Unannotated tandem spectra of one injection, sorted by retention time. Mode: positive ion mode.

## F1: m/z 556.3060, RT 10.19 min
idx	m/z (Th)	int (%)
1	95.086	11
2	109.101	5
3	114.102	5
4	137.132	15
5	220.112	7
6	248.083	4
7	264.103	7
8	271.084	14
9	278.118	11
10	295.084	8
11	322.108	10
12	323.114	17
13	324.119	5
14	351.110	7
15	390.170	4
16	553.365	8
17	554.240	6
18	554.356	8
19	556.306	100

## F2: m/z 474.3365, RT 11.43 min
idx	m/z (Th)	int (%)
1	79.054	2
2	95.085	3
3	103.054	3
4	104.062	10
5	105.070	67
6	106.073	7
7	112.112	2
8	137.132	3
9	151.063	2
10	268.133	12
11	269.137	2
12	472.342	2
13	474.337	100

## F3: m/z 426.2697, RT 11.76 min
idx	m/z (Th)	int (%)
1	99.044	100
2	100.047	5
3	137.133	3
4	248.146	3
5	291.189	13
6	327.166	31
7	328.168	6
8	329.163	10
9	426.269	16

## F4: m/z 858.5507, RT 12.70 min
idx	m/z (Th)	int (%)
1	95.086	3
2	114.055	3
3	137.132	15
4	177.164	4
5	264.159	4
6	299.237	15
7	300.240	3
8	398.268	15
9	399.270	4
10	400.284	100
11	401.288	27
12	402.290	4
13	459.274	3

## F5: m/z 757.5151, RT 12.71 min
idx	m/z (Th)	int (%)
1	95.085	7
2	109.101	3
3	114.102	5
4	137.132	19
5	184.073	9
6	338.284	5
7	352.300	7
8	356.257	5
9	382.273	7
10	396.289	4
11	400.249	8
12	625.545	25
13	626.548	12
14	669.534	27
15	670.539	11
16	713.526	35
17	714.529	19
18	715.533	5
19	757.514	100

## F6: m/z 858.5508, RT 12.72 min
idx	m/z (Th)	int (%)
1	95.085	3
2	114.055	4
3	137.132	14
4	177.164	3
5	264.159	5
6	299.237	14
7	300.240	3
8	398.268	20
9	399.268	5
10	400.284	100
11	401.287	26
12	402.292	3
13	459.273	4

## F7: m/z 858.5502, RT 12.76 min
idx	m/z (Th)	int (%)
1	95.086	4
2	114.055	3
3	123.117	4
4	137.132	18
5	177.163	4
6	264.159	4
7	299.237	17
8	300.241	4
9	383.260	3
10	398.268	38
11	399.268	11
12	400.285	100
13	401.288	29
14	402.291	4
15	459.275	4

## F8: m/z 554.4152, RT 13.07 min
idx	m/z (Th)	int (%)
1	95.085	10
2	114.102	34
3	137.132	23
4	184.073	3
5	314.252	4
6	355.292	100
7	355.794	47
8	356.298	36
9	356.801	14
10	357.301	3
11	533.280	11
12	534.283	7
13	551.292	12
14	552.298	8
15	552.403	4

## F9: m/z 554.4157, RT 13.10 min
idx	m/z (Th)	int (%)
1	81.070	5
2	95.085	9
3	114.102	31
4	137.132	20
5	184.073	7
6	314.253	4
7	325.181	8
8	353.176	3
9	355.291	100
10	355.794	53
11	356.298	37
12	356.800	13
13	357.303	3
14	533.279	13
15	534.282	6
16	551.289	13
17	552.295	8
18	552.399	6

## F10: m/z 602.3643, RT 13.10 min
idx	m/z (Th)	int (%)
1	79.054	5
2	81.070	5
3	95.085	12
4	103.054	5
5	105.069	100
6	106.073	10
7	114.102	11
8	121.101	4
9	123.116	4
10	135.117	4
11	137.132	18
12	205.087	6
13	352.356	14
14	353.359	4
15	355.292	4
16	369.172	4
17	370.367	23
18	371.371	6
19	404.310	10
20	404.813	4
21	532.419	8
22	600.399	4
23	600.482	41
24	602.362	88

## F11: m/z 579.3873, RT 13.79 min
idx	m/z (Th)	int (%)
1	81.070	5
2	95.085	9
3	114.102	6
4	137.132	15
5	184.073	10
6	375.249	5
7	421.367	5
8	463.340	8
9	517.387	18
10	518.388	6
11	535.398	6
12	579.386	100

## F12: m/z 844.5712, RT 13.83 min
idx	m/z (Th)	int (%)
1	95.086	5
2	137.132	22
3	262.144	7
4	299.237	6
5	398.269	100
6	399.272	28
7	400.278	5

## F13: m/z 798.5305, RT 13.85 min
idx	m/z (Th)	int (%)
1	95.086	5
2	137.132	21
3	262.144	6
4	299.237	6
5	398.270	100
6	399.273	26
7	400.278	4

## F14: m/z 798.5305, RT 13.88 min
idx	m/z (Th)	int (%)
1	95.086	5
2	137.133	24
3	262.144	8
4	299.238	6
5	398.270	100
6	399.273	26
7	400.279	4

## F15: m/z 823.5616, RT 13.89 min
idx	m/z (Th)	int (%)
1	95.086	4
2	134.097	4
3	137.133	21
4	180.102	8
5	262.144	7
6	299.238	6
7	398.270	100
8	399.273	27
9	400.278	4
10	426.301	13
11	427.304	4

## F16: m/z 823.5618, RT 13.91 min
idx	m/z (Th)	int (%)
1	95.086	4
2	134.096	3
3	137.132	22
4	180.102	8
5	262.144	7
6	299.237	7
7	398.269	100
8	399.272	27
9	400.278	4
10	426.301	13
11	427.304	4

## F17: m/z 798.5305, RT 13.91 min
idx	m/z (Th)	int (%)
1	95.086	4
2	137.132	23
3	262.144	7
4	299.237	7
5	370.274	3
6	398.269	100
7	399.273	28
8	400.279	4

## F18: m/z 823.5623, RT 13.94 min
idx	m/z (Th)	int (%)
1	95.086	4
2	134.096	4
3	137.132	22
4	180.102	9
5	262.144	8
6	299.237	7
7	398.269	100
8	399.272	27
9	400.279	5
10	426.300	14
11	427.304	3

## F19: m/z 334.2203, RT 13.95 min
idx	m/z (Th)	int (%)
1	95.086	4
2	97.010	4
3	124.021	12
4	125.029	8
5	138.037	7
6	206.099	5
7	240.240	4
8	314.277	8
9	334.220	100

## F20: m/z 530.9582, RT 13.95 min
idx	m/z (Th)	int (%)
1	86.006	5
2	95.086	5
3	137.132	10
4	143.026	25
5	144.033	5
6	145.023	6
7	146.976	4
8	171.021	10
9	179.002	52
10	180.005	4
11	180.999	25
12	201.995	13
13	203.992	12
14	206.997	38
15	208.002	4
16	208.994	24
17	242.974	100
18	243.978	8
19	244.971	79
20	245.975	6
21	246.968	14
22	286.994	28
23	287.995	4
24	288.991	26
25	290.988	5
26	528.961	6
27	530.957	10

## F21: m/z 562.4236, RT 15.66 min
idx	m/z (Th)	int (%)
1	95.085	4
2	114.102	3
3	137.132	6
4	212.068	3
5	390.409	5
6	559.417	3
7	562.422	100

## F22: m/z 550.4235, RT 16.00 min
idx	m/z (Th)	int (%)
1	95.085	9
2	114.103	5
3	137.132	19
4	378.410	6
5	547.418	13
6	550.423	100

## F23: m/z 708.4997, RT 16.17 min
idx	m/z (Th)	int (%)
1	81.069	1
2	95.085	2
3	114.102	1
4	137.132	4
5	184.073	2
6	219.088	1
7	270.111	3
8	271.117	1
9	298.106	6
10	299.112	2
11	338.174	2
12	366.169	4
13	367.172	1
14	474.299	2
15	475.304	1
16	503.301	1
17	504.309	1
18	542.363	1
19	572.370	1
20	705.505	4
21	706.515	2
22	708.497	100

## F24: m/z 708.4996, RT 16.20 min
idx	m/z (Th)	int (%)
1	95.085	2
2	114.102	2
3	137.132	7
4	184.073	2
5	270.112	4
6	271.116	1
7	298.108	6
8	299.113	2
9	338.175	2
10	366.170	4
11	474.299	2
12	503.305	2
13	504.306	1
14	572.372	1
15	704.503	1
16	705.508	4
17	706.512	2
18	708.498	100

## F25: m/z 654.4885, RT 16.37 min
idx	m/z (Th)	int (%)
1	137.132	1
2	165.079	7
3	216.102	3
4	217.109	1
5	228.101	1
6	233.141	1
7	244.097	1
8	245.105	3
9	246.109	1
10	284.165	5
11	285.169	1
12	312.159	3
13	313.166	1
14	314.174	1
15	420.290	1
16	421.295	1
17	449.293	2
18	450.296	1
19	488.353	1
20	638.494	1
21	654.488	100

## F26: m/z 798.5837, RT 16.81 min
idx	m/z (Th)	int (%)
1	86.097	4
2	95.086	4
3	137.132	15
4	184.073	100
5	185.077	7
6	298.253	5
7	299.237	4
8	794.578	5
9	795.574	11
10	796.576	10
11	798.582	21

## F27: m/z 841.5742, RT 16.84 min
idx	m/z (Th)	int (%)
1	95.086	4
2	137.133	14
3	184.073	100
4	185.076	5
5	299.237	3
6	382.275	3
7	809.547	4
8	824.580	4
9	839.558	14
10	841.573	20

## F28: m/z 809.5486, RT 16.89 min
idx	m/z (Th)	int (%)
1	95.086	4
2	137.133	12
3	184.073	100
4	185.077	4
5	427.296	3
6	806.604	6
7	807.611	5
8	809.548	30

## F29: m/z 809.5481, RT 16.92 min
idx	m/z (Th)	int (%)
1	95.086	3
2	137.133	10
3	184.073	100
4	185.076	5
5	806.602	5
6	807.610	5
7	809.546	27

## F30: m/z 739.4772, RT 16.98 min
idx	m/z (Th)	int (%)
1	95.086	7
2	137.132	15
3	184.073	20
4	736.564	11
5	737.560	8
6	739.477	100

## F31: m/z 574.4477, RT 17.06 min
idx	m/z (Th)	int (%)
1	95.085	6
2	137.132	13
3	530.456	40
4	531.460	12
5	574.447	100

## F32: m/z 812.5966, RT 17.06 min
idx	m/z (Th)	int (%)
1	95.085	4
2	137.132	14
3	184.073	100
4	185.076	5
5	808.586	4
6	809.553	9
7	809.585	9
8	810.559	6
9	812.596	16

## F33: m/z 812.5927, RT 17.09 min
idx	m/z (Th)	int (%)
1	95.086	3
2	137.132	11
3	184.073	100
4	185.076	5
5	808.586	5
6	809.548	9
7	809.585	9
8	810.553	6
9	810.590	6
10	812.595	14

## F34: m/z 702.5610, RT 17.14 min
idx	m/z (Th)	int (%)
1	137.133	4
2	184.073	2
3	211.135	8
4	291.162	2
5	330.222	4
6	699.555	4
7	699.587	4
8	700.544	69
9	702.560	100

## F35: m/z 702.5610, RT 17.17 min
idx	m/z (Th)	int (%)
1	95.085	3
2	105.070	2
3	137.132	8
4	184.073	4
5	211.135	7
6	262.159	2
7	330.220	4
8	464.317	2
9	699.555	5
10	699.590	6
11	700.539	69
12	702.559	100

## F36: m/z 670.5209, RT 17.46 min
idx	m/z (Th)	int (%)
1	95.086	4
2	137.133	7
3	165.078	5
4	450.300	3
5	667.562	4
6	668.575	8
7	670.520	100

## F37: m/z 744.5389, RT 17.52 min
idx	m/z (Th)	int (%)
1	75.044	3
2	95.086	4
3	125.000	3
4	137.133	11
5	168.078	4
6	184.073	100
7	185.076	5
8	742.574	4
9	744.535	86

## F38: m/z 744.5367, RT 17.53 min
idx	m/z (Th)	int (%)
1	75.044	3
2	95.085	5
3	124.999	3
4	137.132	11
5	168.078	3
6	184.073	100
7	185.076	5
8	374.212	3
9	742.574	3
10	744.535	79

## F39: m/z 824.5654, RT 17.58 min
idx	m/z (Th)	int (%)
1	95.086	4
2	137.133	16
3	184.073	100
4	185.076	5
5	299.237	4
6	821.615	5
7	822.603	8
8	824.563	15

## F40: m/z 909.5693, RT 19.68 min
idx	m/z (Th)	int (%)
1	171.083	4
2	232.155	5
3	621.322	6
4	891.556	100
5	892.560	57
6	893.560	20
7	894.559	5
8	909.567	40

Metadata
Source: Dictyonella (sponge)
Preparation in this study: Freeze-dried sponge tissue extracted in dichloromethane-methanol 1:1, resuspended in methanol; C18 reversed-phase UPLC, Bruker ImpactII Qq-TOF, positive ESI, data-dependent MS/MS.
Study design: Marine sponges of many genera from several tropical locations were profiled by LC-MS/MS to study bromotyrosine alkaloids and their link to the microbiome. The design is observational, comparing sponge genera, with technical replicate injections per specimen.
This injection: material: frozen sponge tissue; method: C18 reversed phase, positive ESI, Bruker ImpactII Qq-TOF; setting: Solomon Islands; extract: dichloromethane-methanol (1:1)
Project: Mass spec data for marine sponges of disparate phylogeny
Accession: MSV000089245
